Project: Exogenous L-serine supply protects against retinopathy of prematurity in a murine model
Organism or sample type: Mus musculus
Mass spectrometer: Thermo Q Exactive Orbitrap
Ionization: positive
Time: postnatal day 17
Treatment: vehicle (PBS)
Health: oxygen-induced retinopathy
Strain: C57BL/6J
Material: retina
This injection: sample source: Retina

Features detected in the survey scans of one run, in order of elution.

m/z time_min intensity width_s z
103.0504 3.85 2.6e4 9 -
75.0558 3.87 8.7e4 8 -
120.0556 3.87 8.1e4 13 -
137.0818 3.87 7.5e4 9 -
117.0659 3.87 7.3e4 6 -
126.0660 3.87 5.7e4 13 -
87.0557 3.87 4.9e4 8 -
128.0816 3.87 4.7e4 13 -
156.0763 3.87 3.9e4 10 -
102.0664 3.87 3.7e4 10 -
91.0506 3.87 3.4e4 9 -
814.6849 3.87 3.2e4 56 -
89.0349 3.87 3.1e4 10 -
100.0759 3.89 2.5e5 19 -
299.0932 3.91 3.0e4 27 -
192.8872 3.91 3.0e4 20 -
324.8445 3.93 3.1e4 19 -
239.1480 3.95 1.1e5 29 1
237.9103 3.95 9.1e4 20 -
139.1352 3.98 4.4e4 14 -
146.0630 4.00 9.9e4 19 -
209.0371 4.00 3.0e4 36 -
178.0284 4.02 3.6e4 39 -
325.9955 4.06 4.6e4 6 -
364.1048 4.06 2.8e4 8 -
309.1166 4.08 3.9e4 42 -
145.0142 4.08 2.7e4 12 -
174.0214 4.13 1.6e5 39 1
386.9727 4.13 5.4e4 20 -
383.9871 4.15 2.7e5 19 1
162.0578 4.15 6.6e4 37 -
86.0968 4.17 1.8e5 35 -
307.1196 4.17 1.3e5 42 1
134.0598 4.17 5.1e4 12 -
417.9740 4.17 2.4e4 16 -
162.0401 4.19 2.4e4 14 -
112.0870 4.24 2.6e5 5 -
137.0818 4.24 2.5e5 5 -
140.0814 4.24 2.1e5 5 -
97.0763 4.24 2.1e5 5 -
136.0866 4.24 1.1e5 5 -
95.0607 4.24 1.0e5 5 -
151.0974 4.24 1.0e5 7 -
108.0557 4.24 8.0e4 25 -
154.0970 4.24 7.7e4 5 -
123.0664 4.24 7.6e4 5 -
167.0922 4.24 7.2e4 7 -
117.0658 4.24 6.8e4 7 -
179.0922 4.24 6.8e4 8 -
149.0817 4.24 6.7e4 5 -
128.0816 4.24 6.6e4 5 -
156.0763 4.24 6.4e4 5 -
163.0973 4.24 6.1e4 5 -
193.1077 4.24 6.1e4 5 -
153.0766 4.24 6.0e4 5 -
155.0922 4.24 5.8e4 5 -
165.0766 4.24 5.7e4 7 -
141.0767 4.24 5.3e4 7 -
170.0918 4.24 5.1e4 5 -
124.0505 4.24 4.4e4 8 -
142.0608 4.24 4.0e4 7 -
134.0710 4.24 3.7e4 5 -
148.0865 4.24 3.6e4 5 -
129.0656 4.24 3.6e4 6 -
197.1025 4.24 3.3e4 6 -
142.0971 4.24 3.1e4 4 -
135.0662 4.24 2.9e4 7 -
164.0926 4.24 2.9e4 6 -
138.1023 4.24 2.9e4 8 -
150.0657 4.24 2.8e4 7 -
144.0764 4.24 2.8e4 12 -
182.0919 4.24 2.8e4 16 -
168.0761 4.24 2.8e4 6 -
169.1078 4.24 2.8e4 8 -
191.0920 4.24 2.5e4 9 -
127.0613 4.24 2.4e4 12 -
195.1220 4.26 2.1e5 26 1
352.0145 4.26 1.7e5 14 -
296.9776 4.26 1.1e5 35 -
354.0127 4.26 7.6e4 16 -
415.9763 4.26 5.7e4 16 -
298.9760 4.26 4.9e4 31 -
203.1383 4.26 2.8e4 30 -
342.9474 4.32 1.8e5 12 1
298.0338 4.32 2.4e4 27 -
103.0504 4.37 2.8e4 7 -
311.9831 4.41 6.2e4 25 -
191.9889 4.41 3.8e4 17 -
464.9927 4.43 1.4e5 24 -
466.9906 4.43 9.0e4 26 -
313.9814 4.43 2.9e4 23 -
123.0302 4.45 2.6e5 4 -
251.0958 4.49 6.1e4 26 -
324.0364 4.49 5.4e4 19 -
217.1539 4.49 3.9e4 102 -
99.0555 4.51 2.8e5 5 -
128.0815 4.51 2.8e5 8 -
126.0659 4.51 2.5e5 5 -
87.0557 4.51 2.5e5 5 -
85.0764 4.51 2.4e5 5 -
74.0605 4.51 2.3e5 107 -
95.0607 4.51 2.2e5 5 -
102.0664 4.51 2.2e5 5 -
113.0710 4.51 2.2e5 5 -
86.0604 4.51 2.0e5 11 -
156.0761 4.51 2.0e5 5 -
136.0865 4.51 1.8e5 5 -
152.0812 4.51 1.7e5 5 -
138.0657 4.51 1.5e5 5 -
127.0863 4.51 1.4e5 5 -
100.0508 4.51 1.4e5 5 -
179.0920 4.51 1.3e5 8 -
89.0713 4.51 1.3e5 6 -
131.0812 4.51 1.3e5 11 -
125.0818 4.51 1.3e5 5 -
85.0401 4.51 1.2e5 6 -
111.0554 4.51 1.2e5 5 -
115.0865 4.51 1.0e5 5 -
88.0509 4.51 1.0e5 24 -
166.0968 4.51 1.0e5 5 -
211.0970 4.51 9.9e4 22 -
193.1075 4.51 9.2e4 8 -
109.0762 4.51 9.1e4 5 -
130.0608 4.51 7.4e4 4 -
168.1125 4.51 7.1e4 5 -
89.0349 4.51 6.6e4 6 -
169.0714 4.51 6.4e4 11 -
115.0502 4.51 6.4e4 5 -
165.1129 4.51 6.2e4 17 -
139.0610 4.51 5.5e4 7 -
184.1074 4.51 5.4e4 4 -
72.0449 4.51 4.9e4 5 -
143.0811 4.51 4.5e4 6 -
113.1074 4.51 4.1e4 4 -
111.0666 4.51 3.9e4 7 -
281.0434 4.53 6.1e4 39 -
787.6659 4.53 2.6e4 9 -
178.0348 4.53 2.4e4 67 -
370.1242 4.55 5.0e4 45 -
88.4660 4.55 4.5e4 19 -
495.0219 4.55 3.6e4 10 -
236.0174 4.55 3.0e4 24 -
100.6537 4.55 3.0e4 16 -
78.0337 4.58 6.5e4 14 -
78.3655 4.58 5.1e4 6 -
575.0298 4.58 4.5e4 8 -
147.0546 4.58 4.3e4 19 -
228.2314 4.58 4.0e4 131 -
353.8697 4.58 4.0e4 13 -
78.3332 4.58 2.6e4 19 -
232.0081 4.60 5.8e4 16 -
84.7374 4.60 4.9e4 19 -
168.1223 4.60 4.7e4 21 -
340.3926 4.60 3.5e4 18 -
115.5477 4.60 3.4e4 21 -
100.6556 4.60 3.2e4 15 -
115.4920 4.60 3.0e4 16 -
69.8736 4.60 2.9e4 11 -
78.3959 4.60 2.7e4 13 -
89.0880 4.60 2.6e4 6 -
82.1296 4.60 2.5e4 15 -
226.0026 4.62 1.1e5 17 -
122.0470 4.62 9.1e4 14 -
122.6808 4.62 7.8e4 14 -
493.0243 4.62 7.2e4 15 -
123.4311 4.62 6.9e4 16 -
342.9653 4.62 5.6e4 11 -
84.7387 4.62 5.2e4 10 -
123.4335 4.62 4.9e4 9 -
462.1967 4.62 4.3e4 20 -
206.1378 4.62 4.1e4 22 -
828.0657 4.62 3.8e4 14 -
629.1014 4.62 3.6e4 19 -
91.2053 4.62 3.5e4 6 -
152.0562 4.62 3.3e4 82 -
88.8575 4.62 3.1e4 14 -
306.9104 4.62 2.9e4 16 -
145.9787 4.62 2.7e4 53 -
84.5749 4.62 2.7e4 17 -
91.6859 4.62 2.6e4 17 -
280.1743 4.62 2.4e4 17 -
78.7594 4.62 2.4e4 11 -
85.7203 4.62 2.4e4 15 -
81.1165 4.62 2.4e4 14 -
103.9555 4.64 1.2e5 30 -
84.7375 4.64 7.1e4 17 -
78.3633 4.64 6.3e4 10 -
330.2264 4.64 5.2e4 31 -
122.6802 4.64 5.1e4 16 -
905.9006 4.64 4.4e4 10 -
134.0080 4.64 4.4e4 17 -
279.5997 4.64 4.2e4 20 -
78.3649 4.64 4.0e4 21 -
78.3670 4.64 3.7e4 13 -
234.0063 4.64 3.6e4 11 -
157.2723 4.64 3.5e4 19 -
338.9512 4.64 3.5e4 69 -
88.4646 4.64 3.5e4 11 -
78.3339 4.64 3.2e4 19 -
69.8986 4.64 3.0e4 17 -
106.0289 4.64 2.9e4 13 -
80.0628 4.64 2.5e4 15 -
85.9389 4.64 2.5e4 14 -
81.0532 4.66 1.5e5 14 -
78.0340 4.66 5.6e4 11 -
257.0985 4.66 4.5e4 22 -
78.3639 4.66 4.5e4 21 -
88.4670 4.66 4.2e4 17 -
69.8995 4.66 3.8e4 21 -
100.6546 4.66 3.8e4 16 -
69.8988 4.66 3.3e4 16 -
92.6585 4.66 2.6e4 13 -
82.7465 4.66 2.4e4 14 -
151.0959 4.68 2.4e5 20 -
105.0449 4.68 1.4e5 19 -
298.9199 4.68 7.9e4 10 -
122.6778 4.68 7.1e4 16 -
130.9662 4.68 6.8e4 52 -
221.9582 4.68 5.6e4 16 -
100.6565 4.68 4.3e4 16 -
828.0870 4.68 4.2e4 10 -
115.5485 4.68 4.2e4 19 -
69.9000 4.68 4.1e4 7 -
684.3592 4.68 3.7e4 10 -
134.0094 4.68 3.7e4 19 -
187.1706 4.68 3.6e4 21 -
489.9866 4.68 3.5e4 10 -
111.0441 4.68 3.4e4 38 -
88.4684 4.68 3.3e4 14 -
252.1432 4.68 3.0e4 34 -
69.9008 4.68 2.7e4 13 -
86.1587 4.68 2.7e4 9 -
78.3659 4.70 7.7e4 10 -
228.0008 4.70 6.0e4 13 -
88.4673 4.70 4.4e4 16 -
157.2745 4.70 4.1e4 19 -
324.8443 4.70 3.9e4 7 -
151.1224 4.70 3.7e4 67 -
83.7907 4.70 3.4e4 17 -
78.3346 4.70 3.0e4 10 -
356.2894 4.70 2.4e4 12 -
89.0600 4.72 7.1e4 19 -
78.3651 4.72 4.4e4 13 -
462.1900 4.72 4.2e4 10 -
123.1039 4.72 3.3e4 9 -
84.6402 4.72 2.5e4 20 -
160.0243 4.74 3.1e4 8 -
707.5387 4.74 3.0e4 9 -
240.0953 4.74 2.4e4 39 -
97.0399 4.76 8.9e4 15 -
192.8871 4.76 3.6e4 50 -
170.0918 4.76 3.0e4 15 -
218.1095 4.76 2.6e4 38 -
88.1124 4.76 2.5e4 9 -
274.2001 4.76 2.5e4 13 -
84.0560 4.78 1.4e5 20 -
112.0870 4.78 1.4e5 10 -
114.0662 4.78 1.1e5 19 -
113.0711 4.78 1.1e5 5 -
109.0761 4.78 8.1e4 24 -
136.0865 4.78 7.8e4 6 -
138.0657 4.78 6.2e4 14 -
154.0969 4.78 5.5e4 9 -
179.0921 4.78 4.8e4 4 -
105.9537 4.78 4.7e4 21 -
167.0921 4.78 4.6e4 5 -
128.0814 4.78 4.4e4 5 -
118.0863 4.78 4.4e4 28 -
141.0766 4.78 4.1e4 7 -
96.0559 4.78 4.0e4 6 -
144.0764 4.78 3.7e4 7 -
103.0504 4.78 3.6e4 16 -
142.0606 4.78 3.6e4 10 -
129.0656 4.78 3.5e4 13 -
116.0818 4.78 3.2e4 15 -
165.0765 4.78 2.9e4 10 -
99.0667 4.78 2.8e4 6 -
184.1074 4.78 2.7e4 7 -
115.0947 4.80 4.1e4 152 -
263.9801 4.80 4.0e4 11 -
144.9499 4.80 3.8e4 36 -
194.8853 4.80 2.6e4 40 -
127.0500 4.82 1.9e5 22 -
89.0349 4.88 5.1e4 15 -
176.0369 4.88 3.8e4 24 -
183.9879 4.91 1.2e5 18 1
144.0651 4.91 7.6e4 20 -
225.9471 4.91 7.1e4 24 -
192.0681 4.91 5.6e4 22 1
91.0506 4.95 3.8e4 8 -
115.0502 4.95 3.4e4 15 -
217.1062 4.99 2.4e5 41 -
148.0422 4.99 3.6e4 27 -
206.0473 4.99 3.4e4 47 -
205.0633 4.99 2.9e4 28 -
225.9472 5.01 7.5e4 12 -
105.9535 5.01 4.9e4 17 -
123.0309 5.03 7.0e4 20 -
177.0652 5.03 3.9e4 17 -
145.0138 5.06 3.7e4 28 -
136.0390 5.08 1.1e5 16 -
235.1166 5.10 6.7e4 39 1
155.0697 5.10 4.4e4 47 -
173.0802 5.12 1.2e5 42 -
261.1879 5.12 1.0e5 32 -
282.1186 5.12 7.5e4 21 -
250.9868 5.12 5.0e4 173 -
266.0617 5.12 4.0e4 35 -
120.0655 5.14 2.7e4 20 -
204.0318 5.16 5.5e4 29 -
123.9642 5.19 3.8e4 38 -
79.0217 5.21 8.4e4 13 -
229.1538 5.21 4.0e4 37 -
211.1181 5.25 8.3e4 18 -
103.9554 5.28 1.3e5 31 -
121.9662 5.30 8.8e4 42 -
237.9102 5.32 8.8e4 48 -
349.0733 5.32 4.1e4 38 -
75.0558 5.34 6.9e4 12 -
306.9103 5.34 6.1e4 15 -
487.8376 5.34 4.1e4 7 -
485.8402 5.34 4.1e4 7 -
151.0610 5.34 3.1e4 22 -
408.8705 5.34 2.7e4 11 -
303.9241 5.37 2.8e5 22 1
182.9221 5.37 7.8e4 23 -
227.9429 5.37 7.3e4 23 -
144.9506 5.37 3.2e4 29 -
406.8723 5.37 2.9e4 11 -
184.9204 5.37 2.9e4 24 -
137.0818 5.39 6.1e4 15 -
87.0557 5.39 5.6e4 12 -
156.0762 5.39 4.0e4 10 -
89.0349 5.39 3.3e4 14 -
102.0664 5.39 3.3e4 8 -
116.0706 5.41 6.3e4 19 -
365.8458 5.41 2.7e4 11 -
117.0546 5.44 3.0e4 15 -
249.0236 5.44 2.8e4 60 -
304.2107 5.46 2.3e5 32 1
197.9877 5.46 1.1e5 61 -
223.0445 5.46 7.7e4 64 -
291.0704 5.46 7.4e4 62 1
81.0340 5.46 4.3e4 15 -
99.0444 5.46 3.0e4 15 -
142.1223 5.46 3.0e4 34 -
122.0713 5.50 2.8e5 5 -
137.0818 5.50 2.3e5 5 -
140.0815 5.50 2.3e5 5 -
114.0662 5.50 1.8e5 5 -
126.0660 5.50 1.4e5 5 -
113.0710 5.50 1.3e5 5 -
95.0607 5.50 1.1e5 5 -
136.0866 5.50 9.9e4 5 -
100.0508 5.50 9.8e4 5 -
125.0820 5.50 9.3e4 5 -
128.0816 5.50 9.3e4 5 -
138.0659 5.50 8.4e4 5 -
151.0968 5.50 8.3e4 5 -
167.0922 5.50 8.2e4 15 -
154.0970 5.50 8.0e4 5 -
156.0763 5.50 7.7e4 7 -
154.0606 5.50 7.3e4 20 -
85.0401 5.50 6.9e4 5 -
123.0663 5.50 6.1e4 7 -
115.0867 5.50 5.8e4 5 -
170.0918 5.50 5.4e4 5 -
149.0817 5.50 4.6e4 7 -
165.0766 5.50 4.3e4 12 -
96.0560 5.50 4.1e4 5 -
163.0973 5.50 4.0e4 11 -
129.0657 5.50 3.7e4 5 -
115.0503 5.50 3.4e4 12 -
141.0656 5.50 3.3e4 5 -
168.1125 5.50 3.3e4 5 -
184.1075 5.50 3.2e4 8 -
139.0863 5.50 3.1e4 7 -
143.0812 5.50 2.9e4 7 -
89.0350 5.50 2.8e4 5 -
148.0865 5.50 2.5e4 5 -
135.0662 5.50 2.5e4 16 -
106.0865 5.53 2.5e4 21 -
258.1691 5.55 4.2e4 30 -
270.9443 5.55 3.6e4 24 -
337.9120 5.55 2.8e4 21 -
234.1327 5.57 1.4e5 27 1
335.9139 5.57 6.3e4 17 -
298.9299 5.57 3.1e4 17 -
261.9766 5.57 3.1e4 20 -
275.9463 5.57 3.0e4 17 -
218.9548 5.57 2.4e4 16 -
286.1023 5.57 2.4e4 20 -
259.9811 5.59 6.9e4 19 -
170.1170 5.59 5.1e4 30 -
199.0081 5.59 3.5e4 61 -
197.9623 5.61 4.2e4 17 -
122.0092 5.61 4.1e4 15 -
542.1719 5.61 3.4e4 12 1
239.1745 5.64 3.7e4 16 -
194.9830 5.66 7.4e4 17 -
